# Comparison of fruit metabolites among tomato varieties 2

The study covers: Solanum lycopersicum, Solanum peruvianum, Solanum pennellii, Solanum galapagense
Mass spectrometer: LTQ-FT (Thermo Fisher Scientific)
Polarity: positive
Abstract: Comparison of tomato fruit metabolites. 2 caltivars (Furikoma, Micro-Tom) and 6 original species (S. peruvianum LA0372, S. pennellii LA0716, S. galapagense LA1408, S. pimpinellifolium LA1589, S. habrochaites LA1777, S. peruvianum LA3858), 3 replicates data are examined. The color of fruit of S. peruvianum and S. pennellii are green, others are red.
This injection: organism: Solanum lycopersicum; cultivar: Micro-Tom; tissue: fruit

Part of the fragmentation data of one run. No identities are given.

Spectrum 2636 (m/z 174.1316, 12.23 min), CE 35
High (30-100%):
114.110 132.066 146.088 156.139
Mid (10-30%):
157.181 161.978
Low (0-10%):
91.110 116.025 124.161 133.092 137.846 142.888 145.137 146.961 149.892 150.953 159.152

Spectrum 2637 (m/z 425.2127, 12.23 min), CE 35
High (30-100%):
294.129
Mid (10-30%):
262.813 276.127 367.276 407.161
Low (0-10%):
138.156 174.920 186.095 205.131 243.853 254.224 255.935 274.171 291.080 295.000 304.699 309.252 312.936 316.912 327.195 335.198 339.926 360.394 365.236 379.846 382.113 386.774 398.234

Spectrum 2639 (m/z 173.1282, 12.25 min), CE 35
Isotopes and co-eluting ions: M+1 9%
High (30-100%):
132.123 155.171
Mid (10-30%):
117.129 127.168 129.143 131.173 152.121 156.159 164.160
Low (0-10%):
56.949 67.015 85.000 89.027 97.078 98.071 99.094 101.090 115.046 126.151 137.061 141.132 146.040 150.033 161.127

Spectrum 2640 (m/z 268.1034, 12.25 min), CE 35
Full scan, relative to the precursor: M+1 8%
High (30-100%):
136.053

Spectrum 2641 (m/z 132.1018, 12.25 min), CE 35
High (30-100%):
86.062

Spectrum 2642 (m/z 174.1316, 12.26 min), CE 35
High (30-100%):
128.145 132.151 165.151
Mid (10-30%):
60.062 129.126 130.997 133.088 145.141 146.124 151.026 161.943
Low (0-10%):
71.078 102.014 109.026 112.117 114.970 115.998 126.952 142.059

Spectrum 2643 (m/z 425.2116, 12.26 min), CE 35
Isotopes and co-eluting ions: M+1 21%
High (30-100%):
294.231
Mid (10-30%):
174.867 276.319 296.040 305.223 319.019 388.261 407.090
Low (0-10%):
214.079 221.898 275.085 278.056 285.049 299.034 309.231 313.144 338.074 350.792 360.059 363.195 365.096 374.857 379.013 380.976 384.099 396.185 403.297 403.899

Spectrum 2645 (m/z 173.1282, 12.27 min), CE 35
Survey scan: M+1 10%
High (30-100%):
132.105 155.149
Mid (10-30%):
95.128 127.155 129.164 149.833 156.166 164.142
Low (0-10%):
85.115 88.962 96.014 100.035 101.006 104.987 112.938 115.024 124.902 128.022 137.950 143.017 153.126 164.897 169.055

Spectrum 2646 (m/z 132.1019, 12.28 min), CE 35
High (30-100%):
86.109

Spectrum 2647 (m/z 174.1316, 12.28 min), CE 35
High (30-100%):
114.138 128.168 153.174 156.101
Mid (10-30%):
133.113 154.193 157.062 161.900
Low (0-10%):
69.997 70.940 72.011 85.019 87.115 111.082 113.096 114.894 117.093 131.076 137.903 139.135 143.102 144.082 147.106 150.962 155.130 159.165

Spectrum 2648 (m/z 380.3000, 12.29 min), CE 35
High (30-100%):
311.937
Mid (10-30%):
249.146
Low (0-10%):
173.191

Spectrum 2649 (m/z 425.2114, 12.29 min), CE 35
High (30-100%):
294.211 407.085
Mid (10-30%):
175.093 176.889 186.812 260.280 291.984 293.056 296.233 305.173 326.845 335.067 357.136 359.907 361.088 379.376 383.195
Low (0-10%):
186.034 266.934 276.194 278.311 279.344 295.290 303.973 309.891 336.764 387.816 408.046

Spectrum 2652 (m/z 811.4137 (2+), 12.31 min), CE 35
High (30-100%):
680.242 736.942
Mid (10-30%):
666.165 681.013 788.574 1165.530
Low (0-10%):
308.269 439.143 538.299 667.020 671.645 722.979 723.950 728.186 729.015 737.899 793.696 794.467 802.088 994.387 995.521 1065.651 1066.525 1164.564 1166.501 1221.540 1222.472 1223.491

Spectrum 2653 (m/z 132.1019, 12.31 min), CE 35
High (30-100%):
86.128

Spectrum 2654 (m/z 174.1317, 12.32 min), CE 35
High (30-100%):
114.132 132.131 152.967 153.805 156.187 162.087
Mid (10-30%):
128.092 133.105 136.161 157.083 164.956
Low (0-10%):
57.044 72.997 78.000 85.064 97.113 98.120 107.115 114.900 126.936 141.886 144.067 147.038 149.963 152.007 163.000

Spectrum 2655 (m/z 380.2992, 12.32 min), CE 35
High (30-100%):
311.943
Mid (10-30%):
249.121

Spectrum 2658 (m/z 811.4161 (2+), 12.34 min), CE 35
High (30-100%):
680.209 736.719
Mid (10-30%):
666.226 680.992 722.805 737.362 788.594 793.604 1066.496 1164.547 1165.514 1222.498
Low (0-10%):
308.200 439.174 667.141 671.648 723.503 728.153 728.985 737.981 794.356 802.203 994.373 995.414 1065.596 1067.461 1166.589 1223.555

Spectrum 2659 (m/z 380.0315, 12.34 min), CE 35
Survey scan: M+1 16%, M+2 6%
High (30-100%):
311.919
Low (0-10%):
249.120

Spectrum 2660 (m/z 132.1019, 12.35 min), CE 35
High (30-100%):
86.071

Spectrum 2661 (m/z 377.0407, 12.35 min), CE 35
High (30-100%):
307.998 308.996

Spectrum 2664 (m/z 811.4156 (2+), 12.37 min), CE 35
High (30-100%):
680.229 736.919
Mid (10-30%):
681.010 722.878 788.300 1165.542
Low (0-10%):
308.297 456.151 666.171 666.919 723.516 727.953 737.874 789.011 793.525 794.412 801.939 994.447 995.478 1065.559 1066.480 1067.434 1164.592 1166.573 1221.735 1222.565 1223.428 1359.565

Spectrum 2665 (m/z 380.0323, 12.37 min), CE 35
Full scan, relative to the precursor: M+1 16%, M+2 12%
High (30-100%):
311.951
Low (0-10%):
249.082

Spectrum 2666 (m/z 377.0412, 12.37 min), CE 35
High (30-100%):
308.123 309.023

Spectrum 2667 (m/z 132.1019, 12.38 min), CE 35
High (30-100%):
86.067

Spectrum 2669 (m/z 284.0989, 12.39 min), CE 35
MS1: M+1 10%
High (30-100%):
152.087

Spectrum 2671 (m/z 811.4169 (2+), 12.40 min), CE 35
High (30-100%):
680.346 736.977
Mid (10-30%):
666.152 788.557 1165.536
Low (0-10%):
308.102 456.308 533.825 667.116 671.662 681.311 722.806 723.602 727.991 779.799 780.427 793.629 802.008 994.434 995.359 1065.418 1066.488 1067.549 1164.773 1166.525 1221.517 1222.560 1223.659

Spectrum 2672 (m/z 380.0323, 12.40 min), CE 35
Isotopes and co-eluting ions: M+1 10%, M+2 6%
High (30-100%):
311.921

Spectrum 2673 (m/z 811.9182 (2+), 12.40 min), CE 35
High (30-100%):
680.956 736.807 737.614
Mid (10-30%):
666.929 680.146 723.546 789.016 1166.421
Low (0-10%):
308.238 666.029 681.810 722.809 728.423 793.758 794.483 802.678 995.575 996.487 1065.443 1066.608 1067.467 1164.481 1165.482 1167.487 1222.456 1223.471 1224.441 1360.657

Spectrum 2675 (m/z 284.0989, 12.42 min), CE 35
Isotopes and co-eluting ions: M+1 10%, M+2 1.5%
High (30-100%):
152.095

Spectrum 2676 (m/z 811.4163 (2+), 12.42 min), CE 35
High (30-100%):
680.505 736.793 737.468
Mid (10-30%):
666.148 679.877 723.024 788.516 1164.508 1165.554
Low (0-10%):
308.174 439.125 538.390 666.934 681.339 728.126 780.206 793.739 794.460 802.147 995.296 996.390 1065.468 1066.415 1067.482 1166.541 1221.489 1222.543 1223.517

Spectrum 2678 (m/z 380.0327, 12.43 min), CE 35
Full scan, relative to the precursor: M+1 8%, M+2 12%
High (30-100%):
311.971

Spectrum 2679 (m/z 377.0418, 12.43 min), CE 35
High (30-100%):
308.988
Mid (10-30%):
307.995

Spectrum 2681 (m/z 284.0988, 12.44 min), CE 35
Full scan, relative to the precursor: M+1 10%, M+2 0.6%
High (30-100%):
152.044

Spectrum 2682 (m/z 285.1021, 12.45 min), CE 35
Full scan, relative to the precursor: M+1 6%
High (30-100%):
152.136 153.115

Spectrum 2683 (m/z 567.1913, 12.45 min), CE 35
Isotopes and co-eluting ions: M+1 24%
High (30-100%):
284.085

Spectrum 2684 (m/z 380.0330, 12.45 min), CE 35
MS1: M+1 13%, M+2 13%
High (30-100%):
311.915

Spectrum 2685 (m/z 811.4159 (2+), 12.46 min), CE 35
High (30-100%):
680.383 736.778 737.516
Mid (10-30%):
666.273 723.082 788.419 1165.503
Low (0-10%):
308.193 439.262 456.279 538.358 667.086 681.451 722.344 728.024 789.258 793.624 801.978 994.493 995.599 1065.383 1066.481 1067.401 1164.455 1166.462 1221.485 1222.576 1223.604

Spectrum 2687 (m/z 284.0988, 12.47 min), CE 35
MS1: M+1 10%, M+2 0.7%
High (30-100%):
152.082

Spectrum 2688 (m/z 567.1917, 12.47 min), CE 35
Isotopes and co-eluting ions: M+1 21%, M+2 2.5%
High (30-100%):
284.079

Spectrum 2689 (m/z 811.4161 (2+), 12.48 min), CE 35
High (30-100%):
680.205 736.777 737.468
Mid (10-30%):
666.527 681.020 722.828 788.306 793.695 1165.527
Low (0-10%):
308.224 439.357 456.197 665.780 667.556 723.474 728.089 789.074 794.587 802.046 995.437 1065.451 1066.524 1067.600 1164.494 1166.555 1221.476 1222.546 1223.611

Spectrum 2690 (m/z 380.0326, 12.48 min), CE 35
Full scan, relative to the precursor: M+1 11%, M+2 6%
High (30-100%):
311.914

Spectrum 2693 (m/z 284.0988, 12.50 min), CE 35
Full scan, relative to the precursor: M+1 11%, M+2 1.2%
High (30-100%):
152.037

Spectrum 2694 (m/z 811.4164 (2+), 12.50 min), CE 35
High (30-100%):
680.229 736.911
Mid (10-30%):
666.248 681.018 788.503 1165.493
Low (0-10%):
308.265 439.137 666.898 722.715 723.398 727.723 728.569 737.884 789.401 793.249 794.046 802.270 994.515 995.506 1065.534 1066.472 1067.577 1164.497 1166.571 1221.565 1222.551 1223.550

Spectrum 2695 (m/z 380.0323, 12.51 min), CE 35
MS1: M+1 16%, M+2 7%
High (30-100%):
311.946

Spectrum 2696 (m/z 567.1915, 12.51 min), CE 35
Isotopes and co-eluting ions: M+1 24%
High (30-100%):
284.015
Low (0-10%):
285.181 303.067 322.978 339.113 340.986 344.837 375.448 381.159 402.174 404.787 420.298 434.964 436.956 438.337 448.102 461.212 464.022 478.981 521.356 531.046 534.175 554.064

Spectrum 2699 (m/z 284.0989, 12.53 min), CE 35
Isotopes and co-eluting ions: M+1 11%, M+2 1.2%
High (30-100%):
152.035

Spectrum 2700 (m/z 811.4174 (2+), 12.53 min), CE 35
High (30-100%):
680.243 736.920
Mid (10-30%):
680.900 722.708 788.525 1165.442
Low (0-10%):
308.288 538.447 666.208 666.839 671.462 681.732 723.411 728.082 737.998 793.568 794.557 802.114 995.573 1065.470 1066.442 1067.550 1164.492 1166.527 1221.459 1222.472 1223.576 1359.641

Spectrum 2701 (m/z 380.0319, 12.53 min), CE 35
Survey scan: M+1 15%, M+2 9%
High (30-100%):
311.936

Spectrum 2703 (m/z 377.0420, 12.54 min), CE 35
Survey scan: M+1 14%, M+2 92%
High (30-100%):
308.988
Mid (10-30%):
308.058

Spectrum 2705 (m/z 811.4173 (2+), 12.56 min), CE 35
High (30-100%):
680.219 736.754 737.458
Mid (10-30%):
666.190 680.905 722.790 788.303 1165.545
Low (0-10%):
308.233 421.281 666.895 723.584 727.701 728.574 788.979 793.543 794.495 802.314 994.397 995.403 1065.432 1066.485 1067.515 1164.532 1166.552 1221.494 1222.512 1223.667

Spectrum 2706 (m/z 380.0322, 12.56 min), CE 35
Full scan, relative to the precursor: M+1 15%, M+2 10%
High (30-100%):
311.937
Low (0-10%):
310.150
